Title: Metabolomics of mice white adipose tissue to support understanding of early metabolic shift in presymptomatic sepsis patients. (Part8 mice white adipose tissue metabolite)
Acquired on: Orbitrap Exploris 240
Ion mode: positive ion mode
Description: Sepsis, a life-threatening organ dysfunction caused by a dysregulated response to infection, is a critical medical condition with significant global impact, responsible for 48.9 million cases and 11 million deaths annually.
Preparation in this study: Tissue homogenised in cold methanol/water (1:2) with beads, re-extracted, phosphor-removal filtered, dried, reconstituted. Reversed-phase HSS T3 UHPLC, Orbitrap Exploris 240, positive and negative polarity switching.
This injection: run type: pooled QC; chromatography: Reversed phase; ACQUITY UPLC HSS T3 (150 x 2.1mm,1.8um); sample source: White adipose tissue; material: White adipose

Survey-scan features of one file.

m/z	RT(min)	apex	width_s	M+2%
477.301	11.71	9.4e4	35	-
388.342	11.74	9.1e4	11	-
719.703	11.74	7.7e4	18	-
103.050	11.74	7.1e4	24	-
528.768	11.75	9.2e4	41	-
111.080	11.75	9.1e4	49	-
199.126	11.75	7.9e4	26	-
554.176	11.76	7.1e5	5	33
371.101	11.76	4.2e5	5	-
393.298	11.76	2.6e5	11	-
537.149	11.76	1.4e5	5	-
129.055	11.76	1.3e5	32	-
257.248	11.76	7.7e4	44	-
87.077	11.77	2.1e5	24	-
291.195	11.78	8.0e4	105	-
253.180	11.78	7.6e4	54	-
143.107	11.78	7.6e4	8	-
774.557	11.79	7.7e4	4	-
154.123	11.79	7.2e4	7	-
658.510	11.80	4.9e5	8	-
434.852	11.80	7.8e4	57	-
522.753	11.80	7.1e4	8	-
369.384	11.81	2.6e5	7	-
311.164	11.81	1.0e5	5	-
619.527	11.81	8.3e4	36	-
206.988	11.81	8.0e4	5	-
430.389	11.82	6.8e5	6	-
615.487	11.82	1.9e5	7	-
354.285	11.84	8.5e5	3	-
485.811	11.84	5.5e5	3	-
333.300	11.84	5.2e5	4	-
503.822	11.84	3.1e5	3	-
481.817	11.84	2.0e5	3	-
471.796	11.84	1.8e5	4	-
350.327	11.84	1.7e5	19	-
470.812	11.84	1.6e5	4	-
517.778	11.84	1.6e5	14	-
507.793	11.84	1.4e5	36	-
521.773	11.84	1.3e5	27	-
336.311	11.84	1.0e5	5	-
551.345	11.84	8.6e4	22	-
535.335	11.84	8.3e4	10	-
311.295	11.84	8.3e4	7	-
103.075	11.84	8.0e4	46	-
148.097	11.84	7.1e4	37	-
152.969	11.85	8.4e4	47	-
444.405	11.85	8.2e4	23	-
271.206	11.86	1.2e5	14	-
87.084	11.87	1.7e5	10	-
570.458	11.88	7.2e5	8	-
730.531	11.88	1.0e5	9	-
686.504	11.89	1.7e5	9	-
141.001	11.89	7.6e4	3	-
279.232	11.89	7.3e4	18	-
527.435	11.90	2.3e5	8	-
804.489	11.90	7.8e4	9	-
554.410	11.91	7.9e4	9	-
377.229	11.92	2.3e5	6	-
483.408	11.92	2.1e5	8	-
348.274	11.92	1.0e5	4	-
587.868	11.92	7.3e4	5	-
115.039	11.93	1.4e5	85	-
249.206	11.93	8.0e4	47	-
270.279	11.94	1.7e5	7	-
281.912	11.94	1.0e5	156	-
496.421	11.94	7.8e4	9	-
482.405	11.96	7.4e5	8	-
642.479	11.96	2.4e5	9	-
109.065	11.96	9.1e4	202	-
415.211	11.96	7.1e4	37	-
183.174	11.97	8.6e4	44	-
213.185	11.97	7.8e4	26	-
303.253	11.97	7.7e4	4	-
200.165	11.98	9.0e4	14	-
300.290	11.99	4.1e5	6	-
388.394	11.99	2.3e5	7	-
477.301	11.99	8.3e4	16	-
322.272	11.99	8.0e4	4	-
595.371	11.99	7.6e4	4	-
183.138	12.00	8.5e4	188	-
135.117	12.00	7.7e4	128	-
599.456	12.01	9.5e4	7	-
565.855	12.01	7.4e4	14	-
533.280	12.02	1.5e5	7	-
579.362	12.02	7.5e4	9	-
619.528	12.03	7.3e4	8	-
598.453	12.05	2.7e5	9	-
255.158	12.05	7.7e4	70	-
467.875	12.06	9.0e4	99	-
686.505	12.09	7.6e4	5	-
87.084	12.10	2.1e5	12	-
573.358	12.10	7.2e4	9	-
158.962	12.11	7.9e4	48	-
467.301	12.11	7.3e4	11	-
369.428	12.11	7.0e4	9	-
554.429	12.12	2.3e5	9	-
746.563	12.12	8.5e4	9	-
388.342	12.13	1.4e5	6	-
206.988	12.13	8.8e4	19	-
631.392	12.14	7.5e4	13	-
702.536	12.15	1.5e5	7	-
88.022	12.15	7.2e4	90	-
521.829	12.18	8.4e4	21	-
278.245	12.19	8.3e5	5	-
510.400	12.19	2.3e5	10	-
294.219	12.19	8.0e4	3	-
658.510	12.20	2.3e5	6	-
730.532	12.20	1.1e5	5	-
480.157	12.20	7.5e4	3	-
136.990	12.21	8.1e4	138	-
564.359	12.22	7.5e4	79	-
233.175	12.22	7.2e4	9	-
192.008	12.22	7.0e4	33	-
466.374	12.23	1.6e5	9	-
344.316	12.23	1.6e5	6	-
267.230	12.23	9.0e4	17	-
614.484	12.24	2.5e5	7	-
337.272	12.24	9.2e4	83	-
491.309	12.24	8.8e4	10	-
565.855	12.24	8.0e4	13	-
686.505	12.25	1.3e5	7	-
624.236	12.25	8.3e4	39	-
397.272	12.26	7.3e4	5	-
297.279	12.27	1.8e5	9	-
557.348	12.27	8.9e4	17	-
127.112	12.27	7.8e4	41	-
268.227	12.27	7.7e4	10	-
402.358	12.29	7.3e4	9	-
570.458	12.30	2.5e5	7	-
551.345	12.30	7.4e4	5	-
526.431	12.32	2.8e5	9	-
474.415	12.32	1.2e5	31	-
422.348	12.32	8.9e4	16	-
642.478	12.33	1.8e5	7	-
609.380	12.33	1.1e5	189	-
111.080	12.33	8.1e4	55	-
229.143	12.35	7.0e4	10	-
309.240	12.36	1.1e5	22	-
482.405	12.37	2.7e5	7	-
598.453	12.38	2.1e5	7	-
477.301	12.38	8.5e4	50	-
135.102	12.38	7.1e4	11	-
287.269	12.38	7.0e4	17	-
385.379	12.39	2.0e5	7	-
193.970	12.39	7.5e4	18	-
469.329	12.41	7.6e4	11	-
479.371	12.42	3.2e5	33	-
438.379	12.42	2.5e5	9	-
289.274	12.43	2.9e5	12	-
503.887	12.43	7.7e4	8	-
427.303	12.44	1.6e5	7	-
377.326	12.44	1.1e5	10	-
587.868	12.44	8.3e4	9	-
246.178	12.44	7.8e4	28	-
631.393	12.44	7.5e4	9	-
394.353	12.45	2.3e5	8	-
350.327	12.45	1.7e5	9	-
439.378	12.46	2.4e5	25	-
521.829	12.46	8.1e4	6	-
554.428	12.47	1.9e5	7	-
305.248	12.47	7.9e4	5	-
197.117	12.47	7.6e4	39	-
601.374	12.47	7.1e4	21	-
433.332	12.48	8.6e4	7	-
348.275	12.49	2.8e5	6	-
244.191	12.49	8.7e4	151	-
183.174	12.49	7.1e4	65	-
469.295	12.50	7.9e4	9	-
206.988	12.50	7.9e4	20	-
70.073	12.50	7.1e4	24	-
177.956	12.53	7.5e4	11	-
284.267	12.53	7.4e4	5	-
139.112	12.54	9.0e4	90	-
184.133	12.54	7.3e4	22	-
760.579	12.57	7.8e4	8	-
200.164	12.57	7.8e4	11	-
471.796	12.57	7.2e4	18	-
466.374	12.59	1.2e5	8	-
246.862	12.59	9.2e4	267	-
632.277	12.59	7.0e4	11	-
469.296	12.60	7.3e4	32	-
125.032	12.60	7.1e4	22	-
557.348	12.62	1.2e5	90	-
546.488	12.62	8.0e4	21	-
716.552	12.63	1.4e5	11	-
143.070	12.63	8.3e4	109	-
127.112	12.63	7.6e4	41	-
213.160	12.64	9.2e4	135	-
121.101	12.64	8.2e4	110	-
701.410	12.64	7.1e4	5	-
272.258	12.65	8.3e4	53	-
595.371	12.66	7.3e4	7	-
672.526	12.67	2.2e5	11	-
573.358	12.67	7.3e4	11	-
631.391	12.68	8.5e4	6	-
243.195	12.69	1.0e5	42	-
619.527	12.70	8.3e4	41	-
673.529	12.70	8.2e4	12	-
359.243	12.70	7.5e4	25	-
297.242	12.71	7.1e4	23	-
628.499	12.72	3.1e5	13	-
551.345	12.74	7.9e4	11	-
269.211	12.74	7.4e4	111	-
115.039	12.76	1.4e5	22	-
331.889	12.76	7.5e4	17	-
584.473	12.77	3.6e5	13	-
491.309	12.78	8.6e4	73	-
608.385	12.78	7.8e4	11	-
503.799	12.79	7.4e4	87	-
521.773	12.79	7.1e4	29	-
540.447	12.81	4.2e5	13	-
285.221	12.81	1.3e5	7	-
511.327	12.81	7.1e4	3	-
431.777	12.82	9.0e4	15	-
187.133	12.82	7.9e4	10	-
141.001	12.82	7.5e4	18	-
625.588	12.82	7.1e4	13	-
532.710	12.83	8.7e4	45	-
361.222	12.86	8.1e4	30	-
631.393	12.87	7.7e4	6	-
152.969	12.87	7.7e4	36	-
148.097	12.87	7.1e4	43	-
496.421	12.88	3.8e5	12	-
445.120	12.88	1.3e5	6	-
494.173	12.88	1.3e5	5	-
103.050	12.91	7.8e4	11	-
111.080	12.91	7.5e4	11	-
452.395	12.92	3.2e5	14	-
304.261	12.93	2.8e5	6	-
291.195	12.93	7.8e4	13	-
268.227	12.93	7.4e4	13	-
67.054	12.93	7.0e4	12	-
408.368	12.94	1.4e5	14	-
415.211	12.94	7.3e4	31	-
672.526	12.96	1.5e5	7	-
733.557	12.97	9.5e4	64	-
760.462	12.97	9.2e4	11	-
206.988	12.97	7.5e4	18	-
177.956	12.97	7.2e4	17	-
184.133	12.98	8.2e4	7	-
197.154	12.99	9.0e4	168	-
163.075	12.99	8.3e4	87	-
172.170	12.99	7.9e4	40	-
97.101	12.99	7.7e4	14	-
362.327	13.01	5.0e5	5	-
628.499	13.01	1.7e5	7	-
379.262	13.01	1.2e5	6	-
257.247	13.01	1.0e5	23	-
85.101	13.01	8.2e4	59	-
683.543	13.02	2.7e5	5	-
374.307	13.02	2.4e5	6	-
388.323	13.02	1.0e5	6	-
393.278	13.02	9.3e4	5	-
253.180	13.02	9.2e4	24	-
249.206	13.02	8.2e4	133	-
168.102	13.02	7.8e4	35	-
239.237	13.03	2.5e5	7	-
115.039	13.03	1.4e5	28	-
357.281	13.03	8.4e4	5	-
584.473	13.04	1.9e5	8	-
760.578	13.04	8.4e4	5	-
270.279	13.05	1.5e5	7	-
326.147	13.05	7.1e4	67	-
192.008	13.06	7.7e4	43	-
422.804	13.06	7.6e4	6	-
439.379	13.06	7.5e4	43	-
331.889	13.08	8.4e4	41	-
255.158	13.09	7.7e4	5	-
614.484	13.09	7.1e4	5	-
532.710	13.09	7.1e4	12	-
315.253	13.09	7.1e4	12	-
716.553	13.11	1.0e5	7	-
543.842	13.11	8.5e4	8	-
477.301	13.11	7.9e4	12	-
541.450	13.12	8.3e4	7	-
359.243	13.12	7.8e4	28	-
631.392	13.12	7.4e4	16	-
142.123	13.12	7.3e4	9	-
199.126	13.13	8.0e4	11	-
471.796	13.13	7.8e4	20	-
253.143	13.14	8.2e4	86	-
701.410	13.15	7.2e4	8	-
496.421	13.17	2.6e5	7	-
694.496	13.17	8.0e4	22	-
672.525	13.19	1.5e5	11	-
253.180	13.21	7.4e4	49	-
300.290	13.22	7.3e4	20	-
469.329	13.22	7.2e4	14	-
628.499	13.23	2.0e5	11	-
415.211	13.24	7.2e4	15	-
585.477	13.25	9.5e4	11	-
469.296	13.25	7.3e4	9	-
565.855	13.26	8.6e4	50	-
127.075	13.26	8.1e4	132	-
193.159	13.26	7.7e4	7	-
365.303	13.26	7.6e4	39	-
732.553	13.27	1.6e5	67	-
141.001	13.27	7.6e4	16	-
70.065	13.27	7.2e4	24	-
168.102	13.27	7.2e4	24	-
552.483	13.28	7.1e4	8	-
584.473	13.30	2.8e5	9	-
206.988	13.30	7.8e4	11	-
196.126	13.30	7.1e4	16	-
246.178	13.32	7.0e4	13	-
528.768	13.33	8.6e4	97	-
540.447	13.34	2.9e5	11	-
197.117	13.36	7.5e4	54	-
496.421	13.37	2.8e5	11	-
174.962	13.37	9.9e4	173	-
549.507	13.37	8.1e4	18	-
446.802	13.37	8.1e4	31	-
415.211	13.37	7.9e4	8	-
469.296	13.38	7.6e4	19	-
131.070	13.39	8.3e4	191	-
612.468	13.40	1.0e5	12	-
467.301	13.40	7.6e4	9	-
565.855	13.42	8.9e4	26	-
497.424	13.42	8.7e4	10	-
121.101	13.43	8.3e4	47	-
84.044	13.43	8.0e4	157	-
103.075	13.43	7.5e4	125	-
199.126	13.43	7.4e4	28	-
408.368	13.44	1.1e5	13	-
380.337	13.44	7.6e4	15	-
279.232	13.48	9.2e4	111	-
453.398	13.48	7.2e4	8	-
152.969	13.49	7.9e4	25	-
568.442	13.50	1.2e5	15	-
587.868	13.50	7.4e4	9	-
326.147	13.50	7.3e4	23	-
427.392	13.55	2.2e5	7	-
470.812	13.55	9.5e4	12	-
206.988	13.56	7.6e4	8	-
337.272	13.56	7.4e4	43	-
153.127	13.56	7.1e4	9	-
303.289	13.57	1.3e5	11	-
521.829	13.57	8.7e4	60	-
246.178	13.57	8.3e4	62	-
524.416	13.58	9.8e4	16	-
521.773	13.59	8.2e4	55	-
135.102	13.59	7.5e4	50	-
702.214	13.62	9.3e4	9	-
551.346	13.62	8.3e4	7	-
564.359	13.62	7.7e4	103	-
760.579	13.63	8.2e4	5	-
243.195	13.63	7.8e4	93	-
716.552	13.67	9.0e4	5	-
237.185	13.68	7.3e4	103	-
300.290	13.68	7.2e4	12	-
287.269	13.69	8.2e4	32	-
270.279	13.69	8.1e4	22	-
804.489	13.69	7.4e4	16	-
313.310	13.71	7.7e4	91	-
672.526	13.72	1.4e5	8	-
480.390	13.72	8.9e4	14	-
366.373	13.75	2.4e5	32	-
257.247	13.75	7.1e4	18	-
628.499	13.78	1.7e5	7	-
340.394	13.78	1.3e5	18	-
684.203	13.79	7.5e4	43	-
213.185	13.79	7.3e4	94	-
477.301	13.80	9.7e4	24	-
199.126	13.80	7.8e4	49	-
367.377	13.81	7.5e4	20	-
379.282	13.81	7.2e4	7	-
543.842	13.82	8.3e4	23	-
551.345	13.82	7.5e4	7	-
469.295	13.83	9.3e4	9	-
343.296	13.83	7.7e4	30	-
631.392	13.83	7.1e4	25	-
87.077	13.84	2.3e5	10	-
326.147	13.85	7.2e4	16	-
584.473	13.86	2.4e5	7	-
491.309	13.87	7.7e4	20	-
327.078	13.88	1.0e5	186	-
415.211	13.88	7.9e4	51	-
439.379	13.88	7.6e4	21	-
233.175	13.91	7.2e4	11	-
540.447	13.92	2.9e5	7	-
308.295	13.93	1.0e5	7	-
532.710	13.94	7.3e4	27	-
158.962	13.94	7.2e4	15	-
229.143	13.95	7.3e4	24	-
649.303	13.96	3.2e5	49	-
496.421	13.97	3.0e5	8	-
183.174	13.97	7.8e4	47	-
632.277	14.00	2.6e5	46	-
716.437	14.01	8.0e4	11	-
760.463	14.02	7.9e4	26	-
114.055	14.02	7.1e4	14	-
206.988	14.02	7.1e4	35	-
654.259	14.04	5.6e5	48	-
127.112	14.04	8.7e4	39	-
88.022	14.04	7.5e4	34	-
185.154	14.04	7.1e4	49	-
452.395	14.06	3.1e5	8	-
650.307	14.06	9.8e4	44	-
420.405	14.06	7.9e4	7	-
253.143	14.06	7.5e4	82	-
